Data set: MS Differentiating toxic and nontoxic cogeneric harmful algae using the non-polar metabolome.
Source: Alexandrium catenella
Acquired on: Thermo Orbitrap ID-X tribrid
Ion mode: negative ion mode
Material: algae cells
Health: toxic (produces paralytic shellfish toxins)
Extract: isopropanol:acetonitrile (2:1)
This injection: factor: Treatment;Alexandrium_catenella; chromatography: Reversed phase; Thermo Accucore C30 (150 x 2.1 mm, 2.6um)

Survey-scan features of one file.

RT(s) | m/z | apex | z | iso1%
313 | 1154.636 | 7.1e4 | 1 | 90
313 | 749.534 | 2.6e5 | 1 | 43
313 | 1086.648 | 2.5e5 | 1 | 62
313 | 571.497 | 9.9e4 | - | -
313 | 268.986 | 7.9e4 | - | -
314 | 511.485 | 1.6e5 | - | -
314 | 638.536 | 8.9e4 | - | -
315 | 665.500 | 4.0e5 | 1 | 41
315 | 1856.349 | 3.2e5 | 1 | 123
315 | 635.489 | 2.7e5 | 1 | 47
315 | 1066.655 | 2.3e5 | 1 | 65
315 | 1924.337 | 7.6e4 | 1 | 122
315 | 940.645 | 2.2e5 | 1 | 57
315 | 1253.974 | 1.7e5 | 1 | 106
315 | 1161.820 | 1.3e5 | 1 | 85
315 | 411.384 | 1.1e5 | - | -
315 | 1541.166 | 8.8e4 | 1 | 106
315 | 973.555 | 8.4e4 | 1 | 72
315 | 1080.631 | 7.1e4 | - | -
316 | 1115.609 | 3.3e5 | 1 | 105
316 | 1490.058 | 1.9e5 | 1 | 145
316 | 1035.643 | 1.5e5 | 1 | 62
316 | 828.585 | 1.4e5 | 1 | 63
316 | 984.542 | 1.3e5 | - | -
317 | 764.581 | 3.6e5 | 1 | 43
317 | 1177.724 | 3.6e5 | 1 | 66
317 | 1544.022 | 3.9e5 | 1 | 117
317 | 1542.023 | 7.4e4 | 1 | 106
317 | 368.998 | 7.1e4 | - | -
318 | 1859.205 | 3.4e5 | 1 | 137
318 | 746.487 | 1.6e5 | - | -
318 | 1684.082 | 1.5e5 | 1 | 121
318 | 727.495 | 7.1e4 | - | -
319 | 793.474 | 1.1e5 | - | -
319 | 946.501 | 1.5e5 | - | -
319 | 1050.546 | 1.2e5 | 1 | 92
319 | 1466.973 | 7.7e4 | - | -
320 | 1836.063 | 1.9e5 | 1 | 140
320 | 1132.826 | 1.7e5 | 1 | 73
320 | 1065.512 | 1.1e5 | 1 | 88
320 | 1085.529 | 1.1e5 | 1 | 66
320 | 1570.038 | 1.0e5 | 1 | 86
320 | 701.023 | 8.9e4 | - | -
320 | 664.309 | 8.5e4 | - | -
320 | 1011.488 | 8.1e4 | - | -
320 | 1104.524 | 7.2e4 | - | -
320 | 998.522 | 7.2e4 | - | -
320 | 1089.504 | 1.8e5 | 1 | 68
320 | 705.512 | 1.8e5 | 1 | 41
321 | 1069.666 | 1.5e5 | 1 | 84
321 | 773.499 | 1.3e5 | - | -
321 | 368.999 | 7.3e4 | - | -
322 | 722.503 | 8.5e4 | - | -
322 | 843.545 | 1.2e5 | 1 | 43
322 | 676.513 | 1.1e5 | - | -
322 | 248.961 | 9.4e4 | - | -
322 | 967.508 | 8.8e4 | - | -
323 | 775.558 | 4.0e5 | 1 | 60
323 | 1403.847 | 2.2e5 | 1 | 86
323 | 945.498 | 2.2e5 | - | -
323 | 570.510 | 9.8e4 | - | -
323 | 1415.814 | 8.0e4 | 1 | 51
323 | 905.652 | 3.8e5 | 1 | 63
323 | 796.503 | 2.8e5 | - | -
323 | 1354.005 | 2.1e5 | 1 | 91
323 | 1015.565 | 1.6e5 | - | -
323 | 843.490 | 1.3e5 | - | -
323 | 1381.008 | 7.5e4 | - | -
324 | 685.505 | 4.4e5 | 1 | 38
324 | 900.657 | 3.6e5 | 1 | 60
324 | 929.493 | 2.9e5 | 1 | 70
324 | 1059.493 | 2.0e5 | 1 | 78
324 | 1016.569 | 1.9e5 | - | -
324 | 1163.708 | 1.1e5 | - | -
324 | 200.859 | 1.0e5 | - | -
324 | 401.004 | 8.7e4 | - | -
324 | 415.001 | 7.2e4 | - | -
324 | 971.665 | 2.8e5 | 1 | 63
324 | 895.577 | 2.5e5 | 1 | 55
324 | 962.496 | 2.4e5 | 1 | 50
324 | 985.537 | 2.1e5 | - | -
324 | 1040.513 | 2.1e5 | 1 | 35
324 | 1908.065 | 1.8e5 | 1 | 142
324 | 871.634 | 1.7e5 | 1 | 57
324 | 168.836 | 1.6e5 | - | -
324 | 746.502 | 8.8e4 | - | -
324 | 1327.016 | 8.1e4 | - | -
324 | 865.484 | 7.8e4 | - | -
325 | 986.513 | 2.4e5 | 1 | 83
325 | 817.561 | 1.6e5 | - | -
325 | 941.568 | 1.5e5 | 1 | 42
325 | 172.830 | 1.1e5 | - | -
325 | 844.493 | 1.1e5 | - | -
325 | 1870.056 | 1.1e5 | 1 | 76
325 | 1014.516 | 1.1e5 | - | -
325 | 1002.553 | 9.5e4 | - | -
325 | 1066.541 | 9.0e4 | 1 | 75
325 | 1051.527 | 8.9e4 | 1 | 95
325 | 864.482 | 8.8e4 | - | -
325 | 1753.121 | 8.5e4 | - | -
325 | 1608.035 | 8.0e4 | 1 | 143
325 | 1848.044 | 3.2e5 | 1 | 102
325 | 818.564 | 2.8e5 | 1 | 41
325 | 173.435 | 2.2e5 | - | -
325 | 926.516 | 9.7e4 | - | -
325 | 924.517 | 8.4e4 | 1 | 73
326 | 1680.092 | 8.2e4 | 1 | 98
326 | 960.988 | 7.7e4 | - | -
327 | 1726.101 | 3.4e5 | 1 | 111
327 | 1000.537 | 2.3e5 | - | -
327 | 170.833 | 2.1e5 | - | -
327 | 1013.514 | 1.8e5 | - | -
327 | 1838.058 | 1.4e5 | 1 | 131
327 | 1164.712 | 1.3e5 | - | -
327 | 1071.697 | 1.2e5 | 1 | 67
327 | 993.512 | 1.1e5 | - | -
327 | 925.506 | 9.1e4 | - | -
327 | 1566.967 | 9.0e4 | - | -
327 | 1061.623 | 8.5e4 | - | -
327 | 218.989 | 7.6e4 | - | -
327 | 172.832 | 7.3e4 | - | -
327 | 1893.074 | 2.0e5 | - | -
327 | 923.510 | 1.5e5 | - | -
327 | 691.501 | 1.0e5 | - | -
327 | 1042.585 | 9.7e4 | - | -
327 | 1851.053 | 9.1e4 | - | -
327 | 866.484 | 7.5e4 | - | -
327 | 1749.085 | 7.4e4 | - | -
328 | 1235.894 | 1.5e5 | 1 | 89
328 | 1289.905 | 1.3e5 | 1 | 115
328 | 467.284 | 1.2e5 | - | -
328 | 1305.900 | 9.3e4 | 1 | 119
328 | 1892.073 | 9.2e4 | - | -
328 | 1634.069 | 7.7e4 | 1 | 155
328 | 999.534 | 2.9e5 | - | -
328 | 981.522 | 2.1e5 | 1 | 68
328 | 159.975 | 2.0e5 | - | -
328 | 1045.681 | 1.9e5 | 1 | 80
328 | 1380.021 | 1.7e5 | 1 | 112
328 | 1877.043 | 1.6e5 | - | -
328 | 1062.626 | 1.3e5 | - | -
328 | 1651.067 | 1.1e5 | 1 | 62
328 | 957.561 | 1.1e5 | 1 | 80
328 | 895.507 | 9.6e4 | - | -
328 | 1581.059 | 7.3e4 | - | -
329 | 1041.582 | 1.2e5 | - | -
329 | 411.384 | 1.0e5 | - | -
329 | 1033.881 | 8.5e4 | 1 | 58
329 | 1131.604 | 3.7e5 | 1 | 86
329 | 837.568 | 3.3e5 | 1 | 59
329 | 1273.874 | 3.0e5 | 1 | 89
329 | 1378.044 | 1.7e5 | 1 | 121
329 | 858.596 | 1.6e5 | 1 | 67
329 | 1593.025 | 1.1e5 | - | -
329 | 887.626 | 1.0e5 | 1 | 71
329 | 156.981 | 8.9e4 | - | -
330 | 1406.037 | 2.6e5 | 1 | 90
330 | 633.557 | 2.3e5 | 1 | 38
330 | 1432.036 | 1.1e5 | 1 | 76
330 | 937.549 | 9.9e4 | - | -
330 | 531.027 | 8.5e4 | - | -
330 | 551.036 | 8.2e4 | - | -
330 | 1876.039 | 7.2e4 | - | -
330 | 954.515 | 4.3e5 | - | -
330 | 827.539 | 1.0e5 | 1 | 72
330 | 565.011 | 9.4e4 | - | -
330 | 401.005 | 8.6e4 | - | -
330 | 499.020 | 8.5e4 | - | -
331 | 1019.500 | 3.2e5 | 1 | 64
331 | 881.575 | 1.7e5 | - | -
331 | 822.519 | 1.6e5 | - | -
331 | 880.578 | 7.3e4 | - | -
331 | 483.045 | 7.3e4 | - | -
332 | 345.104 | 1.7e5 | - | -
332 | 294.950 | 8.4e4 | - | -
332 | 200.859 | 8.2e4 | - | -
332 | 547.022 | 7.3e4 | - | -
332 | 1009.700 | 7.2e4 | - | -
332 | 579.026 | 7.2e4 | - | -
332 | 248.961 | 4.1e5 | - | -
332 | 537.018 | 9.6e4 | - | -
332 | 305.023 | 9.1e4 | - | -
333 | 273.017 | 8.7e4 | - | -
333 | 533.043 | 7.8e4 | - | -
333 | 445.012 | 7.0e4 | - | -
333 | 248.996 | 7.0e4 | - | -
333 | 771.563 | 3.0e5 | - | -
333 | 308.998 | 1.4e5 | - | -
333 | 809.579 | 1.0e5 | - | -
333 | 326.988 | 8.0e4 | - | -
333 | 1009.555 | 7.4e4 | - | -
334 | 351.008 | 7.8e4 | - | -
334 | 341.145 | 9.3e4 | - | -
334 | 368.999 | 7.1e4 | - | -
335 | 772.566 | 1.5e5 | 1 | 29
335 | 337.029 | 1.1e5 | - | -
335 | 593.082 | 9.5e4 | - | -
335 | 452.923 | 8.2e4 | - | -
335 | 415.021 | 7.9e4 | - | -
335 | 209.004 | 7.9e4 | - | -
335 | 344.979 | 7.7e4 | - | -
335 | 789.565 | 2.3e5 | 1 | 53
335 | 291.008 | 1.8e5 | - | -
335 | 969.551 | 1.8e5 | 1 | 37
335 | 212.911 | 1.4e5 | - | -
335 | 645.495 | 1.3e5 | - | -
335 | 759.488 | 7.7e4 | - | -
335 | 1035.532 | 7.7e4 | 1 | 102
336 | 691.500 | 4.0e5 | 1 | 44
336 | 696.471 | 2.1e5 | - | -
336 | 241.011 | 1.1e5 | - | -
336 | 397.010 | 7.2e4 | - | -
337 | 1153.943 | 2.8e5 | 1 | 70
337 | 787.594 | 2.7e5 | 1 | 57
337 | 677.478 | 9.1e4 | - | -
337 | 677.572 | 7.4e4 | - | -
337 | 773.620 | 9.4e4 | - | -
337 | 383.014 | 7.5e4 | - | -
337 | 254.987 | 7.4e4 | - | -
338 | 1179.958 | 3.5e5 | 1 | 73
338 | 797.579 | 1.5e5 | 1 | 55
338 | 795.563 | 1.4e5 | - | -
338 | 971.566 | 1.8e5 | - | -
338 | 1178.961 | 1.0e5 | - | -
338 | 1156.652 | 7.2e4 | 1 | 70
338 | 525.465 | 7.0e4 | - | -
339 | 805.620 | 2.3e5 | 1 | 59
339 | 1353.831 | 1.2e5 | - | -
339 | 1011.571 | 1.1e5 | 1 | 61
339 | 1499.014 | 7.0e4 | 1 | 87
339 | 1088.664 | 1.9e5 | 1 | 69
339 | 942.660 | 1.4e5 | 1 | 69
339 | 945.650 | 1.2e5 | - | -
339 | 796.566 | 7.2e4 | - | -
340 | 1121.694 | 1.8e5 | 1 | 64
340 | 986.558 | 1.6e5 | - | -
340 | 1230.976 | 1.1e5 | - | -
340 | 1091.992 | 1.0e5 | 1 | 66
340 | 1178.984 | 7.0e4 | - | -
340 | 1231.973 | 3.9e5 | 1 | 81
340 | 1204.977 | 3.1e5 | - | -
340 | 975.944 | 2.1e5 | 1 | 82
340 | 987.561 | 1.6e5 | - | -
340 | 847.538 | 1.1e5 | - | -
340 | 987.490 | 1.1e5 | - | -
340 | 180.973 | 1.1e5 | - | -
340 | 1079.684 | 7.7e4 | 1 | 80
340 | 1047.548 | 7.7e4 | 1 | 61
340 | 467.448 | 7.0e4 | - | -
341 | 293.176 | 4.1e5 | 1 | 19
341 | 495.443 | 3.9e5 | 1 | 31
341 | 1161.820 | 3.2e5 | 1 | 72
341 | 1008.009 | 3.1e5 | 1 | 25
341 | 970.563 | 3.0e5 | - | -
341 | 971.666 | 2.7e5 | 1 | 77
341 | 745.578 | 2.3e5 | 1 | 50
341 | 981.524 | 1.7e5 | 1 | 60
341 | 809.594 | 1.5e5 | 1 | 53
341 | 946.653 | 1.4e5 | - | -
341 | 703.494 | 1.1e5 | - | -
341 | 1354.834 | 1.1e5 | - | -
341 | 1061.623 | 8.9e4 | 1 | 64
341 | 1031.685 | 8.7e4 | 3 | 248
341 | 681.531 | 8.6e4 | - | -
341 | 226.966 | 7.5e4 | - | -
341 | 737.536 | 7.4e4 | - | -
341 | 1158.841 | 7.4e4 | - | -
341 | 773.678 | 7.3e4 | - | -
342 | 542.492 | 3.3e5 | 1 | 25
342 | 397.889 | 1.7e5 | - | -
342 | 1033.022 | 1.4e5 | - | -
342 | 601.460 | 1.3e5 | 1 | 55
342 | 316.948 | 1.2e5 | - | -
342 | 781.543 | 9.4e4 | 1 | 64
342 | 993.560 | 7.7e4 | - | -
342 | 685.487 | 7.7e4 | - | -
342 | 1018.531 | 7.6e4 | - | -
342 | 213.015 | 7.4e4 | - | -
342 | 329.901 | 7.0e4 | - | -
342 | 593.487 | 3.3e5 | 1 | 41
342 | 1247.311 | 2.5e5 | 1 | 112
342 | 595.542 | 1.9e5 | 1 | 35
342 | 541.488 | 1.3e5 | - | -
342 | 1086.784 | 1.3e5 | 1 | 76
342 | 727.507 | 1.0e5 | - | -
342 | 517.011 | 9.4e4 | - | -
342 | 1374.011 | 9.1e4 | 1 | 133
342 | 611.033 | 7.6e4 | - | -
342 | 659.487 | 7.6e4 | - | -
343 | 565.405 | 2.3e5 | - | -
343 | 591.404 | 1.7e5 | - | -
343 | 1490.059 | 1.6e5 | 1 | 139
343 | 590.408 | 9.6e4 | - | -
343 | 645.467 | 9.4e4 | - | -
343 | 597.017 | 8.9e4 | - | -
343 | 1113.654 | 8.2e4 | 1 | 108
343 | 665.494 | 8.1e4 | - | -
343 | 1091.707 | 7.6e4 | - | -
343 | 384.935 | 7.5e4 | - | -
343 | 722.487 | 1.5e5 | - | -
343 | 469.030 | 1.2e5 | - | -
343 | 564.408 | 9.5e4 | - | -
343 | 702.498 | 8.6e4 | - | -
343 | 186.999 | 7.6e4 | - | -
344 | 883.577 | 1.6e5 | 1 | 61
344 | 816.593 | 3.3e5 | 1 | 39
345 | 1832.051 | 4.2e5 | 1 | 108
345 | 848.348 | 2.6e5 | 1 | 45
345 | 961.495 | 1.5e5 | 1 | 51
345 | 1993.075 | 1.2e5 | - | -
345 | 1080.557 | 1.7e5 | - | -
345 | 929.568 | 1.2e5 | - | -
345 | 1066.542 | 1.0e5 | - | -
345 | 1058.507 | 8.6e4 | - | -
345 | 1237.641 | 8.3e4 | 1 | 86
346 | 691.501 | 9.3e4 | - | -
346 | 1147.546 | 9.0e4 | - | -
346 | 992.375 | 7.4e4 | - | -
346 | 1000.529 | 3.8e5 | 1 | 62
346 | 1897.085 | 2.8e5 | 1 | 74
346 | 1095.523 | 2.8e5 | 1 | 85
346 | 1990.068 | 1.8e5 | 1 | 106
346 | 1896.083 | 1.5e5 | - | -
346 | 996.516 | 9.0e4 | - | -
346 | 1113.498 | 8.8e4 | - | -
346 | 1115.510 | 8.4e4 | - | -
346 | 331.001 | 8.4e4 | - | -
346 | 1084.536 | 7.9e4 | 1 | 98
346 | 365.004 | 7.2e4 | - | -
346 | 356.998 | 7.0e4 | - | -
347 | 976.512 | 2.5e5 | - | -
347 | 173.436 | 2.2e5 | - | -
347 | 955.583 | 2.0e5 | 1 | 67
347 | 200.859 | 1.9e5 | - | -
347 | 1115.540 | 1.7e5 | 1 | 77
347 | 1197.543 | 1.3e5 | 1 | 71
347 | 1038.546 | 1.1e5 | - | -
347 | 628.552 | 1.1e5 | - | -
347 | 1081.560 | 1.1e5 | - | -
347 | 975.519 | 1.0e5 | - | -
347 | 401.005 | 9.7e4 | - | -
347 | 1071.520 | 9.3e4 | 1 | 93
347 | 1042.501 | 8.7e4 | - | -
347 | 1067.545 | 8.4e4 | - | -
347 | 559.020 | 7.4e4 | - | -
348 | 1083.465 | 1.2e5 | - | -
348 | 1132.471 | 1.1e5 | 1 | 75
348 | 1781.152 | 1.1e5 | 1 | 63
348 | 1027.529 | 1.0e5 | 1 | 102
348 | 1148.549 | 9.0e4 | - | -
348 | 1165.537 | 8.3e4 | 1 | 83
348 | 1247.540 | 7.0e4 | - | -
348 | 969.525 | 3.3e5 | 1 | 66
348 | 173.435 | 1.7e5 | - | -
348 | 1133.531 | 1.6e5 | 1 | 70
348 | 1179.553 | 1.3e5 | 1 | 66
348 | 1057.504 | 1.3e5 | - | -
348 | 931.668 | 1.1e5 | 1 | 77
348 | 408.991 | 1.1e5 | - | -
348 | 351.008 | 1.0e5 | - | -
348 | 1230.553 | 9.8e4 | - | -
348 | 1466.973 | 9.6e4 | - | -
348 | 451.002 | 8.9e4 | - | -
349 | 988.710 | 1.9e5 | 1 | 74
349 | 1231.718 | 1.2e5 | 1 | 74
349 | 1083.534 | 1.1e5 | - | -
349 | 909.593 | 2.4e5 | 1 | 55
349 | 724.519 | 1.5e5 | 1 | 40
349 | 825.604 | 9.9e4 | 1 | 56
349 | 1907.052 | 7.4e4 | 1 | 150
350 | 610.541 | 3.9e5 | 1 | 51
350 | 1187.502 | 1.2e5 | 1 | 55
350 | 1041.499 | 9.8e4 | - | -
350 | 433.012 | 1.1e5 | - | -
350 | 678.529 | 9.8e4 | - | -
351 | 967.509 | 1.4e5 | 1 | 95
351 | 748.503 | 1.1e5 | - | -
351 | 749.499 | 3.9e5 | 1 | 52
351 | 551.517 | 2.4e5 | - | -
351 | 682.515 | 1.8e5 | - | -
351 | 1020.677 | 1.4e5 | 1 | 79
351 | 921.503 | 1.0e5 | 1 | 71
352 | 680.515 | 1.3e5 | - | -
352 | 801.574 | 1.2e5 | 1 | 65
353 | 987.561 | 2.0e5 | 1 | 41
353 | 351.008 | 7.2e4 | - | -
353 | 1086.518 | 8.7e4 | 1 | 98
353 | 350.988 | 8.4e4 | - | -
354 | 1662.873 | 1.4e5 | 1 | 91
354 | 156.981 | 1.1e5 | - | -
354 | 683.518 | 7.4e4 | - | -
354 | 159.975 | 2.9e5 | - | -
354 | 1396.766 | 1.2e5 | 1 | 76
354 | 356.998 | 7.2e4 | - | -
355 | 999.697 | 3.4e5 | 1 | 70
355 | 1025.713 | 1.2e5 | - | -
355 | 316.948 | 1.1e5 | - | -
355 | 397.889 | 1.0e5 | - | -
355 | 811.594 | 1.8e5 | 1 | 60
355 | 707.527 | 1.4e5 | 1 | 43
